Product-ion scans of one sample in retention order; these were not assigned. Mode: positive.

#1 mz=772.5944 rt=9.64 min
[111.079] 89 / [120.986] 106 / [134.121] 110 / [147.115] 89 / [155.086] 93 / [165.100] 106 / [174.163] 106 / [195.139] 106 / [222.119] 110 / [227.129] 138 / [249.110] 89 / [251.125] 89 / [264.180] 106 / [279.233] 118 / [290.237] 93 / [291.214] 154 / [295.186] 130 / [363.195] 102 / [374.274] 93 / [397.226] 166 / [401.232] 102 / [412.392] 89 / [415.229] 211 / [485.277] 150 / [488.318] 150 / [555.436] 93 / [567.447] 93 / [721.115] 93 / [727.048] 89 / [737.554] 106 / [765.053] 89 / [768.648] 138 / [769.606] 999 / [769.933] 97 / [770.613] 495 / [772.600] 158

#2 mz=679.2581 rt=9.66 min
[119.084] 52 / [173.157] 59 / [283.262] 207 / [284.264] 50 / [337.103] 528 / [361.238] 56 / [365.135] 999 / [366.138] 259 / [367.140] 41 / [676.517] 50 / [676.602] 215 / [677.497] 81 / [677.549] 49 / [677.604] 86

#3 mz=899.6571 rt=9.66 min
[99.076] 84 / [113.097] 94 / [115.109] 153 / [117.093] 156 / [173.148] 167 / [174.157] 87 / [175.127] 174 / [192.943] 76 / [215.161] 87 / [233.177] 160 / [290.240] 91 / [291.216] 76 / [309.189] 94 / [347.174] 87 / [373.202] 94 / [411.395] 87 / [415.316] 84 / [434.345] 73 / [451.288] 80 / [475.298] 80 / [478.419] 80 / [538.032] 87 / [540.408] 80 / [559.400] 167 / [602.455] 80 / [671.474] 84 / [830.161] 80 / [895.626] 91 / [896.480] 131 / [896.681] 509 / [897.017] 91 / [897.179] 661 / [897.423] 109 / [897.582] 102 / [897.675] 556 / [899.655] 999

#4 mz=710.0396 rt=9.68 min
[309.277] 240 / [365.134] 999 / [366.139] 314 / [367.141] 65 / [707.583] 123 / [710.035] 82

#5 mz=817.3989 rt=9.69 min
[105.030] 71 / [115.113] 77 / [123.081] 87 / [129.052] 71 / [141.118] 74 / [159.083] 87 / [177.090] 168 / [188.086] 71 / [201.113] 113 / [203.175] 74 / [213.055] 68 / [214.158] 84 / [255.159] 68 / [269.718] 77 / [295.196] 81 / [302.970] 87 / [365.133] 81 / [366.119] 71 / [493.332] 84 / [587.360] 74 / [591.473] 71 / [623.413] 81 / [666.270] 71 / [692.585] 71 / [696.351] 77 / [699.608] 106 / [704.497] 87 / [745.336] 129 / [760.592] 74 / [813.525] 81 / [813.610] 151 / [814.562] 148 / [814.642] 174 / [815.576] 106 / [815.644] 229 / [817.399] 999

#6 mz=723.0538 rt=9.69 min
[115.111] 153 / [117.088] 140 / [133.097] 82 / [169.081] 69 / [173.150] 116 / [175.127] 89 / [177.087] 67 / [217.149] 67 / [233.169] 69 / [283.262] 943 / [284.263] 387 / [295.261] 82 / [307.262] 64 / [308.269] 82 / [337.105] 111 / [365.132] 62 / [381.103] 113 / [382.107] 71 / [659.479] 69 / [714.037] 93 / [714.534] 100 / [719.478] 87 / [720.204] 80 / [720.496] 93 / [720.534] 76 / [720.635] 703 / [721.020] 64 / [721.318] 999 / [721.453] 67 / [721.548] 227 / [723.051] 812

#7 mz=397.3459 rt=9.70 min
[93.073] 94 / [107.047] 94 / [107.085] 162 / [117.069] 94 / [123.116] 115 / [131.086] 106 / [133.101] 85 / [137.131] 128 / [141.066] 89 / [145.103] 157 / [147.117] 170 / [155.176] 81 / [157.100] 187 / [158.978] 89 / [159.113] 106 / [177.085] 102 / [177.116] 115 / [179.183] 102 / [189.168] 94 / [195.127] 247 / [201.120] 98 / [201.154] 81 / [213.153] 85 / [226.951] 89 / [255.206] 102 / [299.272] 179 / [326.273] 81 / [338.111] 81 / [371.334] 89 / [377.318] 55 / [378.326] 89 / [379.318] 85 / [381.315] 81 / [395.155] 89 / [395.363] 357 / [397.345] 999

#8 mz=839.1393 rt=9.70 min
[115.111] 166 / [117.097] 118 / [153.129] 113 / [173.155] 458 / [175.132] 174 / [206.136] 109 / [227.203] 327 / [231.194] 205 / [233.170] 144 / [261.068] 109 / [261.221] 166 / [269.101] 109 / [279.085] 109 / [295.261] 118 / [309.279] 358 / [310.281] 301 / [337.100] 476 / [350.267] 122 / [365.134] 144 / [366.152] 118 / [439.349] 113 / [485.337] 135 / [662.603] 166 / [680.622] 148 / [681.615] 118 / [834.707] 188 / [835.542] 148 / [835.586] 135 / [835.708] 371 / [836.090] 153 / [836.575] 161 / [836.697] 327 / [837.129] 157 / [837.435] 122 / [837.522] 201 / [839.135] 999

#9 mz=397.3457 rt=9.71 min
[105.067] 58 / [107.084] 70 / [108.051] 74 / [121.104] 61 / [129.052] 74 / [155.082] 61 / [156.095] 52 / [157.101] 61 / [160.123] 61 / [161.134] 74 / [163.154] 95 / [168.087] 70 / [177.090] 113 / [187.141] 61 / [195.120] 120 / [229.194] 58 / [238.165] 61 / [241.200] 49 / [243.103] 70 / [255.209] 104 / [290.281] 58 / [299.151] 43 / [355.391] 58 / [361.266] 67 / [377.197] 52 / [377.326] 52 / [378.327] 61 / [395.202] 40 / [395.360] 159 / [397.345] 999

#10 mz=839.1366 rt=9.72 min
[103.075] 117 / [115.057] 127 / [115.111] 200 / [117.091] 302 / [161.108] 127 / [171.098] 122 / [173.153] 283 / [175.133] 127 / [179.124] 136 / [217.087] 117 / [223.139] 117 / [227.201] 414 / [228.206] 171 / [233.175] 127 / [269.243] 258 / [274.259] 122 / [279.085] 278 / [297.097] 288 / [309.279] 327 / [310.281] 200 / [311.289] 297 / [337.099] 263 / [371.202] 122 / [598.446] 171 / [662.609] 195 / [663.609] 146 / [680.615] 190 / [835.535] 146 / [835.655] 141 / [835.705] 258 / [836.590] 205 / [836.714] 292 / [837.306] 127 / [837.360] 136 / [837.628] 356 / [839.139] 999

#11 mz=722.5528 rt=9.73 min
[101.095] 19 / [115.111] 84 / [117.090] 64 / [173.152] 69 / [174.155] 17 / [231.196] 30 / [233.171] 34 / [283.262] 212 / [284.267] 33 / [307.260] 35 / [309.269] 18 / [337.106] 29 / [381.109] 35 / [411.358] 32 / [543.385] 18 / [714.043] 63 / [714.537] 36 / [715.034] 22 / [716.031] 21 / [718.585] 20 / [719.484] 19 / [719.542] 18 / [719.599] 25 / [720.002] 29 / [720.505] 20 / [720.550] 30 / [720.627] 200 / [720.736] 26 / [722.552] 999

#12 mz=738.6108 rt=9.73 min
[107.082] 103 / [111.085] 91 / [134.117] 99 / [135.113] 160 / [149.099] 103 / [151.114] 114 / [168.107] 106 / [171.136] 224 / [172.137] 91 / [183.100] 91 / [214.153] 91 / [215.155] 91 / [229.116] 87 / [232.208] 106 / [255.200] 87 / [269.718] 99 / [270.708] 87 / [273.178] 99 / [283.264] 91 / [298.234] 95 / [330.730] 95 / [331.197] 114 / [337.047] 110 / [337.106] 91 / [341.269] 125 / [365.130] 103 / [418.653] 91 / [446.302] 114 / [475.305] 95 / [485.283] 247 / [572.285] 95 / [693.500] 99 / [703.551] 99 / [735.495] 216 / [736.574] 220 / [738.609] 999

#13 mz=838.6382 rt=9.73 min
[115.112] 193 / [117.091] 128 / [118.097] 74 / [149.098] 86 / [173.154] 205 / [175.130] 77 / [215.167] 71 / [227.200] 369 / [231.204] 161 / [233.172] 170 / [254.188] 71 / [259.912] 74 / [269.247] 74 / [279.085] 119 / [290.725] 74 / [295.265] 74 / [297.096] 193 / [309.280] 458 / [310.280] 164 / [337.107] 164 / [415.316] 74 / [477.320] 77 / [487.327] 101 / [641.466] 128 / [662.608] 122 / [726.433] 74 / [817.573] 95 / [834.705] 107 / [835.563] 74 / [835.606] 77 / [835.706] 202 / [836.377] 74 / [836.592] 152 / [836.698] 181 / [838.632] 999

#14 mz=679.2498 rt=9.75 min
[141.113] 45 / [249.147] 48 / [283.260] 202 / [284.264] 75 / [308.261] 41 / [337.104] 505 / [338.103] 139 / [339.109] 42 / [361.235] 48 / [365.134] 999 / [366.139] 282 / [367.141] 94 / [676.608] 84 / [677.614] 75

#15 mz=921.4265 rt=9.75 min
[147.040] 144 / [175.113] 144 / [175.985] 144 / [229.915] 343 / [236.957] 144 / [238.962] 156 / [247.930] 193 / [249.188] 169 / [250.908] 253 / [264.930] 150 / [289.225] 144 / [299.930] 150 / [319.126] 180 / [319.929] 313 / [321.930] 319 / [339.142] 144 / [341.939] 211 / [360.937] 187 / [409.953] 187 / [431.945] 175 / [450.929] 144 / [452.928] 180 / [453.950] 361 / [543.961] 187 / [545.955] 271 / [563.968] 217 / [565.963] 385 / [655.978] 150 / [675.980] 409 / [677.979] 824 / [678.992] 199 / [789.992] 999 / [790.989] 205 / [807.973] 259 / [919.622] 187 / [921.427] 518

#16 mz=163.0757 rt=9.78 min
[101.966] 55 / [105.032] 999 / [106.035] 53 / [108.055] 53 / [126.935] 53 / [135.967] 63 / [163.072] 672

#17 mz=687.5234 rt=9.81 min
[109.099] 64 / [111.114] 123 / [115.106] 93 / [133.085] 111 / [149.129] 62 / [240.191] 74 / [265.253] 101 / [284.270] 84 / [299.192] 71 / [300.285] 89 / [303.253] 64 / [307.261] 89 / [309.276] 905 / [310.280] 239 / [311.285] 69 / [353.298] 81 / [356.775] 64 / [397.013] 64 / [401.232] 202 / [402.232] 66 / [429.255] 62 / [549.875] 62 / [679.022] 93 / [683.847] 64 / [683.991] 91 / [684.425] 64 / [684.523] 138 / [684.960] 71 / [685.382] 66 / [685.427] 74 / [685.506] 320 / [687.517] 999

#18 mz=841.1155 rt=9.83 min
[115.111] 146 / [117.089] 179 / [173.151] 181 / [174.150] 52 / [185.131] 54 / [215.159] 56 / [226.957] 54 / [231.193] 96 / [233.175] 186 / [234.182] 60 / [250.074] 54 / [255.158] 83 / [277.227] 63 / [279.204] 58 / [281.243] 63 / [291.213] 54 / [298.745] 52 / [306.214] 52 / [337.106] 74 / [339.105] 87 / [340.179] 56 / [365.129] 69 / [367.264] 58 / [388.213] 54 / [445.314] 69 / [482.794] 54 / [505.322] 54 / [837.646] 58 / [837.992] 56 / [838.228] 67 / [838.635] 999 / [839.134] 793 / [839.397] 56 / [841.114] 656

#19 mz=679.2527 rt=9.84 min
[283.262] 51 / [337.103] 525 / [338.106] 113 / [365.135] 999 / [366.137] 303 / [367.139] 40 / [676.608] 49 / [677.605] 41

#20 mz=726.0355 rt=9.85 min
[115.110] 101 / [117.090] 69 / [173.152] 170 / [175.131] 57 / [253.070] 79 / [337.103] 84 / [365.134] 81 / [381.109] 51 / [411.358] 46 / [714.541] 59 / [715.037] 58 / [722.318] 48 / [722.551] 656 / [723.055] 999 / [723.553] 552 / [723.627] 45 / [724.054] 380 / [726.032] 415

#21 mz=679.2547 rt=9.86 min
[283.260] 59 / [337.103] 547 / [338.105] 85 / [365.135] 999 / [366.136] 214 / [676.601] 63

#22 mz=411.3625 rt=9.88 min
[93.067] 97 / [101.063] 75 / [105.034] 65 / [106.039] 79 / [107.088] 79 / [107.968] 75 / [126.969] 90 / [131.086] 86 / [142.076] 86 / [143.087] 83 / [145.051] 79 / [148.120] 93 / [167.003] 86 / [175.110] 101 / [177.091] 334 / [178.091] 65 / [189.129] 79 / [201.115] 90 / [202.112] 75 / [208.890] 72 / [215.140] 79 / [251.044] 190 / [256.074] 83 / [260.932] 83 / [272.816] 68 / [273.017] 68 / [273.168] 165 / [274.028] 54 / [275.275] 79 / [276.281] 50 / [277.915] 79 / [365.320] 68 / [387.113] 79 / [395.166] 75 / [396.431] 65 / [411.360] 999

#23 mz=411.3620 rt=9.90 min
[105.033] 31 / [105.069] 36 / [109.100] 40 / [111.116] 36 / [119.084] 72 / [131.070] 34 / [141.111] 42 / [147.081] 24 / [155.111] 38 / [163.083] 40 / [163.148] 56 / [175.108] 40 / [177.088] 257 / [188.122] 34 / [195.101] 43 / [205.186] 42 / [213.156] 43 / [251.037] 62 / [252.051] 38 / [261.106] 38 / [273.022] 52 / [273.169] 58 / [275.267] 103 / [276.281] 43 / [290.281] 40 / [323.274] 38 / [325.286] 36 / [359.254] 40 / [366.827] 38 / [372.810] 40 / [377.189] 33 / [393.334] 36 / [395.268] 40 / [408.244] 38 / [409.357] 49 / [411.360] 999

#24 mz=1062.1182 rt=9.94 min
[107.081] 81 / [112.083] 156 / [115.051] 64 / [121.023] 71 / [121.097] 78 / [122.066] 91 / [141.112] 999 / [142.113] 78 / [143.118] 68 / [157.096] 71 / [182.997] 88 / [188.034] 75 / [203.864] 68 / [211.100] 78 / [215.102] 64 / [224.931] 64 / [231.112] 81 / [238.174] 78 / [249.157] 85 / [303.212] 91 / [306.959] 68 / [356.688] 91 / [512.993] 105 / [527.280] 78 / [540.274] 75 / [571.214] 71 / [607.285] 88 / [704.089] 71 / [740.809] 71 / [848.025] 71 / [878.840] 88 / [884.501] 71 / [905.616] 71 / [971.404] 68 / [1038.287] 71 / [1039.989] 71

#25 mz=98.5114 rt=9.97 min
[90.007] 999 / [92.007] 500 / [96.128] 410

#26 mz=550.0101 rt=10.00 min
[113.964] 106 / [115.956] 285 / [119.953] 76 / [133.971] 103 / [248.993] 63 / [250.907] 63 / [318.785] 86 / [327.350] 71 / [337.102] 66 / [365.130] 63 / [433.940] 86 / [453.942] 73 / [466.900] 66 / [468.491] 96 / [469.158] 101 / [470.787] 68 / [488.121] 68 / [508.977] 146 / [516.787] 66 / [525.997] 88 / [526.479] 111 / [526.989] 999 / [527.494] 288 / [528.002] 96 / [528.502] 116 / [529.488] 91 / [529.996] 121 / [530.508] 68 / [537.009] 106 / [537.501] 146 / [538.498] 779 / [538.999] 323 / [539.497] 154 / [540.502] 141 / [548.499] 88 / [550.011] 101

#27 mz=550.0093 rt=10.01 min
[115.958] 102 / [133.970] 47 / [337.102] 46 / [365.135] 44 / [508.985] 135 / [509.477] 54 / [509.976] 54 / [517.990] 72 / [526.993] 999 / [527.495] 287 / [527.993] 190 / [528.500] 58 / [528.982] 68 / [529.500] 71 / [532.573] 42 / [537.502] 75 / [538.501] 811 / [539.007] 258 / [539.501] 142 / [540.005] 48 / [540.491] 52 / [540.612] 46 / [540.999] 64 / [545.515] 50 / [550.010] 113

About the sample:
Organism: Homo sapiens
Acquired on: maXis
Material: skin swab
Dataset: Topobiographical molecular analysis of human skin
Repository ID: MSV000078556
